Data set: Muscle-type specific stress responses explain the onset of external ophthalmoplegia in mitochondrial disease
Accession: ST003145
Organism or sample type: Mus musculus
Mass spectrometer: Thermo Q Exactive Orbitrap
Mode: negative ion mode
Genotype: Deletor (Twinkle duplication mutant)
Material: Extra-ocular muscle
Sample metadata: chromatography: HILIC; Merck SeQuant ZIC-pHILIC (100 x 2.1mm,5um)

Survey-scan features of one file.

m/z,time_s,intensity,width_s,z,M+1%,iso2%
299.015,747,9.2e5,13,-,-,-
245.028,748,1.4e6,12,-,-,-
320.997,748,6.8e5,13,-,-,-
201.038,749,2.3e6,13,1,9,-
362.051,749,1.6e6,9,-,-,-
285.020,749,1.1e6,13,-,-,-
124.002,749,8.4e5,61,-,-,-
384.033,749,6.5e5,8,-,-,-
308.898,749,5.6e5,38,-,-,-
359.120,749,4.9e5,7,-,-,-
665.216,751,1.3e6,20,-,-,-
219.049,751,8.6e5,12,-,-,-
406.015,751,3.0e5,8,-,-,-
303.083,753,4.3e6,12,1,19,-
160.962,753,8.0e5,12,-,-,-
347.048,753,4.7e5,11,-,-,-
220.983,753,3.9e5,14,-,-,-
128.035,753,2.8e5,9,-,-,-
129.092,753,2.7e5,18,-,-,-
259.022,754,5.1e6,13,1,9,-
151.038,754,1.8e6,8,-,-,-
666.219,754,4.8e5,18,-,-,-
130.033,754,4.5e5,9,-,-,-
325.065,755,1.3e6,13,-,-,-
285.073,755,6.9e5,12,-,-,-
272.922,757,2.2e6,36,-,-,-
60.998,757,1.8e6,6,-,-,-
687.199,757,4.9e5,18,-,-,-
250.940,757,3.9e5,45,-,-,-
302.986,757,2.3e5,9,-,-,-
60.998,758,1.7e6,7,-,-,-
60.988,758,1.5e6,12,-,-,-
212.955,758,4.7e5,14,-,-,-
140.978,759,1.3e6,44,-,-,-
59.997,759,2.6e5,62,-,-,-
184.968,760,4.3e6,46,-,-,-
334.896,760,1.9e6,21,-,-,-
312.914,760,8.6e5,33,-,-,-
100.002,760,5.4e5,38,-,-,-
378.886,760,4.3e5,34,-,-,-
633.128,760,3.6e5,9,-,-,-
60.981,761,5.6e6,7,-,-,-
294.904,761,3.6e6,27,-,-,-
305.069,761,7.7e5,9,-,-,-
611.147,761,6.5e5,11,-,-,-
330.880,761,5.7e5,36,-,-,-
436.845,762,4.2e5,11,-,-,-
189.943,762,3.8e5,29,-,-,-
167.961,762,3.5e5,35,-,-,-
506.831,762,2.9e5,23,-,-,-
213.078,762,2.3e5,12,-,-,-
356.904,764,7.9e5,32,-,-,-
440.886,764,4.1e5,20,-,-,-
347.040,764,2.3e5,9,-,-,-
144.975,765,3.6e6,53,-,-,-
268.924,765,4.0e5,22,-,-,-
206.950,766,2.6e6,38,-,-,-
96.989,766,2.4e5,35,-,-,-
80.012,767,4.0e6,60,-,-,-
400.868,767,1.4e6,25,-,-,-
145.984,767,9.6e5,33,-,-,-
222.915,768,3.5e5,33,-,-,-
112.052,769,1.2e6,81,-,-,-
254.981,769,4.5e5,15,-,-,-
370.873,769,4.2e5,36,-,-,-
190.944,769,3.0e5,20,-,-,-
228.926,771,3.1e5,7,-,-,-
102.990,771,2.1e5,13,-,-,-
60.981,774,3.9e6,6,-,-,-
166.961,775,2.8e5,14,-,-,-
310.878,779,2.8e5,19,-,-,-
129.092,779,1.9e5,8,-,-,-
61.006,780,5.3e6,4,-,-,-
156.943,781,4.7e5,40,-,-,-
140.966,784,2.7e5,20,-,-,-
62.013,788,2.5e5,20,-,-,-
129.092,788,2.2e5,6,-,-,-
244.905,789,4.9e5,19,-,-,-
61.031,789,2.2e5,12,-,-,-
158.934,793,4.7e5,11,-,-,-
74.025,793,2.3e5,9,-,-,-
91.649,793,2.0e5,7,-,-,-
213.078,794,1.9e5,14,-,-,-
60.980,797,4.8e6,6,-,-,-
116.960,797,2.3e6,7,-,-,-
118.942,797,1.0e6,10,-,-,-
129.019,797,6.6e5,10,-,-,-
174.909,797,2.9e5,6,-,-,-
96.961,798,3.0e6,10,-,-,-
60.997,798,1.8e6,14,-,-,-
85.030,798,3.4e5,33,-,-,-
173.009,799,1.2e6,12,-,-,-
134.916,799,4.3e5,13,-,-,-
102.056,799,3.2e5,66,-,-,-
88.988,799,2.9e5,20,-,-,-
230.530,799,2.9e5,14,-,-,-
60.021,800,2.9e5,118,-,-,-
204.913,801,2.0e6,30,-,-,-
98.967,803,1.7e5,15,-,-,-
139.976,805,3.1e6,12,-,-,-
95.986,805,2.6e6,11,-,-,-
74.994,805,2.8e5,27,-,-,-
87.045,805,2.1e5,7,-,-,-
260.880,806,3.7e5,26,-,-,-
178.934,806,2.4e5,18,-,-,-
304.869,807,3.4e5,20,-,-,-
160.949,810,4.2e6,11,-,-,-
174.918,810,3.5e5,23,-,-,-
138.942,811,1.8e6,53,-,-,-
166.054,811,3.4e5,60,-,-,-
134.926,812,5.1e5,51,-,-,-
213.079,812,2.5e5,11,-,-,-
256.863,813,2.0e5,5,-,-,-
139.976,814,5.5e6,9,-,-,-
95.986,814,4.5e6,9,-,-,-
135.066,814,9.5e5,75,-,-,-
342.826,814,1.8e5,11,-,-,-
59.014,817,1.7e6,117,-,-,-
220.887,818,2.8e6,40,-,-,-
182.931,818,2.5e6,51,-,-,-
90.028,818,7.3e5,52,-,-,-
156.013,818,3.8e5,64,-,-,-
282.888,819,4.3e5,34,-,-,-
184.930,819,3.2e5,49,-,-,-
161.953,820,2.9e5,14,-,-,-
156.939,822,3.1e5,8,-,-,-
61.031,822,3.1e5,166,-,-,-
222.885,823,5.9e5,38,-,-,-
96.989,823,2.5e5,8,-,-,-
74.025,823,2.4e5,25,-,-,-
200.942,824,5.8e5,42,-,-,-
154.062,824,3.7e5,17,-,-,-
420.800,824,3.4e5,14,-,-,-
161.958,824,2.9e5,18,-,-,-
213.078,824,2.6e5,5,-,-,-
358.799,825,2.4e5,14,-,-,-
60.988,826,2.3e6,14,-,-,-
84.009,826,1.1e6,311,-,-,-
160.953,826,2.9e5,23,-,-,-
62.013,826,2.2e5,8,-,-,-
238.859,827,1.3e6,34,-,-,-
72.970,829,2.5e6,53,-,-,-
177.931,829,4.3e5,31,-,-,-
338.816,829,3.8e5,30,-,-,-
336.818,830,1.3e6,32,-,-,-
436.774,830,3.4e5,32,-,-,-
74.968,831,2.3e5,24,-,-,-
242.895,831,2.3e5,13,-,-,-
236.861,832,5.0e6,37,-,-,-
154.915,832,2.2e6,34,-,-,-
162.948,832,7.6e5,40,-,-,-
276.853,832,4.8e5,21,-,-,-
74.994,832,2.3e5,8,-,-,-
156.914,833,3.7e5,44,-,-,-
398.818,833,3.6e5,38,-,-,-
118.958,835,1.0e6,36,-,-,-
320.844,835,7.5e5,37,-,-,-
292.827,835,4.4e5,17,-,-,-
140.979,835,4.3e5,34,-,-,-
85.030,835,3.9e5,38,-,-,-
227.202,835,3.4e5,6,-,-,-
183.965,836,6.0e5,31,-,-,-
190.892,837,4.4e5,24,-,-,-
260.905,838,1.0e6,38,-,-,-
254.872,838,4.7e5,31,-,-,-
272.838,838,3.3e5,22,-,-,-
216.916,839,7.6e5,33,-,-,-
97.984,839,5.7e5,47,-,-,-
196.926,839,5.0e5,32,-,-,-
300.860,839,2.7e5,26,-,-,-
298.862,840,1.1e6,36,-,-,-
200.903,840,1.0e6,33,-,-,-
141.974,840,7.2e5,38,-,-,-
91.649,842,1.9e5,19,-,-,-
292.828,843,2.9e5,13,-,-,-
213.079,844,2.6e5,20,-,-,-
100.986,846,1.8e6,29,-,-,-
156.939,846,2.9e5,25,-,-,-
116.962,846,2.7e5,11,-,-,-
172.917,848,4.5e5,25,-,-,-
119.002,849,6.4e5,37,-,-,-
74.968,849,2.3e5,7,-,-,-
60.998,851,2.2e6,7,-,-,-
60.988,851,1.9e6,11,-,-,-
115.040,856,3.1e5,77,-,-,-
59.997,859,2.8e5,210,-,-,-
60.987,861,7.2e5,14,-,-,-
61.006,862,5.6e6,5,-,-,-
60.997,863,1.6e6,7,-,-,-
60.981,864,1.7e6,5,-,-,-
154.062,864,2.7e5,19,-,-,-
112.052,867,1.4e6,72,-,-,-
60.979,868,1.9e6,7,-,-,-
179.056,868,2.5e5,15,-,-,-
213.078,873,4.2e5,19,-,-,-
135.066,875,8.9e5,128,-,-,-
78.959,880,2.4e5,24,-,-,-
74.025,885,2.9e5,13,-,-,-
91.649,887,1.7e5,19,-,-,-
143.071,888,2.0e5,18,-,-,-
94.993,889,1.9e5,12,-,-,-
60.021,890,2.9e5,69,-,-,-
112.052,892,1.2e6,290,-,-,-
102.056,895,3.7e5,16,-,-,-
213.078,895,2.1e5,7,-,-,-
61.006,896,2.3e6,6,-,-,-
60.988,896,1.4e6,6,-,-,-
131.083,898,4.9e5,19,-,-,-
60.979,899,1.8e6,8,-,-,-
60.968,899,3.0e5,45,-,-,-
60.988,901,1.5e6,13,-,-,-
59.025,904,1.7e5,16,-,-,-
179.056,905,2.3e5,18,-,-,-
220.887,907,2.9e5,14,-,-,-
236.861,907,2.3e5,15,-,-,-
144.975,907,2.3e5,12,-,-,-
116.929,910,3.0e5,30,-,-,-
78.959,910,2.6e5,25,-,-,-
115.077,912,4.0e5,26,-,-,-
61.005,915,5.1e6,9,-,-,-
121.030,915,4.8e5,58,-,-,-
133.014,917,4.2e5,35,-,-,-
85.030,917,3.5e5,54,-,-,-
59.985,923,2.4e5,21,-,-,-
102.056,924,2.6e5,25,-,-,-
78.959,924,2.2e5,7,-,-,-
134.961,926,1.9e5,15,-,-,-
112.938,928,2.5e6,12,-,-,-
114.933,928,4.2e5,8,-,-,-
213.078,928,2.8e5,18,-,-,-
85.030,934,2.7e5,8,-,-,-
116.929,935,2.3e5,12,-,-,-
75.009,937,3.3e5,141,-,-,-
78.959,937,2.6e5,37,-,-,-
90.972,938,8.2e5,85,-,-,-
129.092,938,2.1e5,11,-,-,-
179.056,939,2.8e5,6,-,-,-
284.267,941,3.8e5,103,-,-,-
227.202,941,3.2e5,43,-,-,-
102.056,946,2.3e5,14,-,-,-
256.236,947,4.8e5,33,-,-,-
94.993,947,2.8e5,19,-,-,-
60.981,950,5.3e6,4,-,-,-
85.030,951,3.3e5,26,-,-,-
60.988,956,2.6e6,6,-,-,-
129.092,962,2.5e5,15,-,-,-
117.020,964,2.5e5,10,-,-,-
74.025,968,2.5e5,20,-,-,-
191.020,969,8.6e5,46,-,-,-
102.056,969,3.2e5,24,-,-,-
145.098,970,2.6e6,11,1,11,-
237.124,973,4.1e5,111,-,-,-
147.030,973,2.3e5,7,-,-,-
133.014,975,3.2e5,29,-,-,-
219.066,975,1.5e5,11,-,-,-
61.006,976,3.5e6,6,-,-,-
60.988,976,1.9e6,13,-,-,-
60.998,977,1.9e6,7,-,-,-
60.021,979,2.3e5,50,-,-,-
61.999,981,2.7e5,7,-,-,-
78.959,981,2.0e5,7,-,-,-
101.025,982,2.4e5,29,-,-,-
160.949,982,1.6e5,7,-,-,-
100.986,983,3.3e5,13,-,-,-
115.040,985,4.0e5,52,-,-,-
60.981,987,5.4e6,5,-,-,-
213.078,987,2.6e5,10,-,-,-
60.998,989,1.8e6,12,-,-,-
129.092,994,2.0e5,17,-,-,-
103.015,994,1.8e5,11,-,-,-
139.976,1003,2.0e5,6,-,-,-
227.201,1009,3.1e5,13,-,-,-
59.985,1009,2.1e5,14,-,-,-
117.020,1010,2.2e5,12,-,-,-
133.014,1010,1.8e5,9,-,-,-
173.104,1013,4.2e6,20,1,8,-
131.083,1013,3.9e5,17,-,-,-
100.986,1014,2.0e5,6,-,-,-
61.006,1017,3.9e6,5,-,-,-
85.030,1017,3.0e5,64,-,-,-
98.967,1019,1.6e5,12,-,-,-
60.981,1020,5.6e6,9,-,-,-
91.649,1026,1.8e5,59,-,-,-
101.025,1027,2.5e5,36,-,-,-
179.056,1027,2.1e5,32,-,-,-
129.092,1027,1.8e5,7,-,-,-
227.202,1033,2.4e5,10,-,-,-
60.021,1034,2.8e5,53,-,-,-
60.980,1035,4.9e6,10,-,-,-
134.961,1036,2.8e5,83,-,-,-
60.981,1038,5.4e6,7,-,-,-
60.997,1038,1.2e6,5,-,-,-
116.960,1039,2.8e5,10,-,-,-
284.267,1039,2.3e5,37,-,-,-
213.078,1040,3.2e5,40,-,-,-
91.649,1044,1.5e5,10,-,-,-
59.997,1045,2.6e5,64,-,-,-
59.985,1045,2.5e5,23,-,-,-
96.970,1046,1.0e6,6,-,-,-
100.986,1047,2.2e5,32,-,-,-
60.988,1051,1.4e6,5,-,-,-
61.006,1052,4.8e6,7,-,-,-
75.009,1054,3.9e5,49,-,-,-
116.960,1054,1.6e5,14,-,-,-
134.961,1055,1.9e5,11,-,-,-
115.040,1058,2.8e5,52,-,-,-
102.056,1060,3.1e5,106,-,-,-
101.025,1061,2.3e5,12,-,-,-
85.030,1065,3.2e5,29,-,-,-
100.986,1070,2.2e5,13,-,-,-
116.960,1073,2.1e5,13,-,-,-
74.994,1074,7.1e5,49,-,-,-
59.997,1074,1.4e5,10,-,-,-
60.981,1076,1.9e6,6,-,-,-
256.236,1076,3.2e5,81,-,-,-
60.980,1078,4.9e6,7,-,-,-
60.942,1078,6.4e5,49,-,-,-
91.649,1078,1.5e5,29,-,-,-
60.010,1079,5.2e5,10,-,-,-
148.962,1084,2.6e5,20,-,-,-
60.021,1085,2.5e5,37,-,-,-
101.025,1085,2.2e5,17,-,-,-
85.030,1086,2.4e5,6,-,-,-
100.986,1086,2.0e5,22,-,-,-
152.927,1090,2.5e5,10,-,-,-
60.998,1091,1.4e6,11,-,-,-
91.040,1091,6.4e5,113,-,-,-
75.009,1094,2.9e5,29,-,-,-
156.943,1094,2.2e5,10,-,-,-
237.124,1095,3.0e5,20,-,-,-
59.985,1096,2.4e5,20,-,-,-
152.927,1106,2.0e5,18,-,-,-
284.267,1106,1.6e5,17,-,-,-
74.025,1107,2.4e5,8,-,-,-
129.092,1107,1.8e5,14,-,-,-
136.949,1110,1.6e5,14,-,-,-
102.056,1112,3.2e5,61,-,-,-
101.025,1112,2.5e5,56,-,-,-
213.078,1114,2.7e5,50,-,-,-
148.962,1114,2.2e5,11,-,-,-
237.124,1119,2.7e5,8,-,-,-
91.649,1119,1.3e5,8,-,-,-
60.988,1122,1.9e6,22,-,-,-
143.071,1123,2.8e5,19,-,-,-
74.025,1123,2.2e5,8,-,-,-
87.045,1125,2.5e5,31,-,-,-
60.021,1126,2.2e5,21,-,-,-
98.025,1126,1.4e5,12,-,-,-
100.986,1127,1.8e5,10,-,-,-
152.927,1132,2.5e5,7,-,-,-
134.961,1134,2.8e5,68,-,-,-
117.020,1134,2.3e5,18,-,-,-
284.267,1134,2.0e5,10,-,-,-
98.967,1140,1.4e5,12,-,-,-
59.025,1140,1.2e5,10,-,-,-
120.972,1144,2.1e5,11,-,-,-
256.236,1147,2.6e5,15,-,-,-
213.078,1147,2.6e5,69,-,-,-
59.997,1147,2.5e5,89,-,-,-
156.943,1147,1.5e5,17,-,-,-
60.955,1149,2.6e5,10,-,-,-
74.025,1150,2.2e5,10,-,-,-
116.960,1151,1.8e5,7,-,-,-
59.985,1152,2.1e5,25,-,-,-
91.649,1152,1.8e5,23,-,-,-
115.040,1154,3.5e5,39,-,-,-
227.202,1154,2.4e5,37,-,-,-
60.998,1157,1.8e6,11,-,-,-
60.989,1157,1.4e6,14,-,-,-
61.012,1158,4.0e5,13,-,-,-
61.005,1159,2.9e6,6,-,-,-
148.962,1159,2.3e5,29,-,-,-
179.056,1160,2.4e5,41,-,-,-
129.092,1163,1.7e5,13,-,-,-
87.045,1164,2.3e5,20,-,-,-
61.006,1166,2.7e6,6,-,-,-
102.056,1168,2.4e5,36,-,-,-
101.025,1169,2.6e5,18,-,-,-
74.025,1169,2.2e5,10,-,-,-
152.927,1170,1.8e5,8,-,-,-
86.025,1183,2.8e5,10,-,-,-
74.025,1183,1.8e5,7,-,-,-
94.993,1187,7.1e5,111,-,-,-
74.994,1190,6.1e5,52,-,-,-
100.986,1190,2.2e5,11,-,-,-
112.052,1191,1.0e6,79,-,-,-
60.021,1191,2.6e5,20,-,-,-
156.013,1197,4.4e5,26,-,-,-
101.025,1201,2.6e5,10,-,-,-
129.092,1202,2.1e5,23,-,-,-
75.009,1206,3.2e5,104,-,-,-
100.986,1213,1.9e5,24,-,-,-
115.040,1214,3.3e5,45,-,-,-
59.997,1218,2.2e5,27,-,-,-
101.025,1219,2.2e5,5,-,-,-
60.021,1220,2.2e5,20,-,-,-
256.236,1221,2.1e5,10,-,-,-
71.014,1222,2.2e5,11,-,-,-
121.041,1224,4.6e5,62,-,-,-
152.927,1225,1.9e5,20,-,-,-
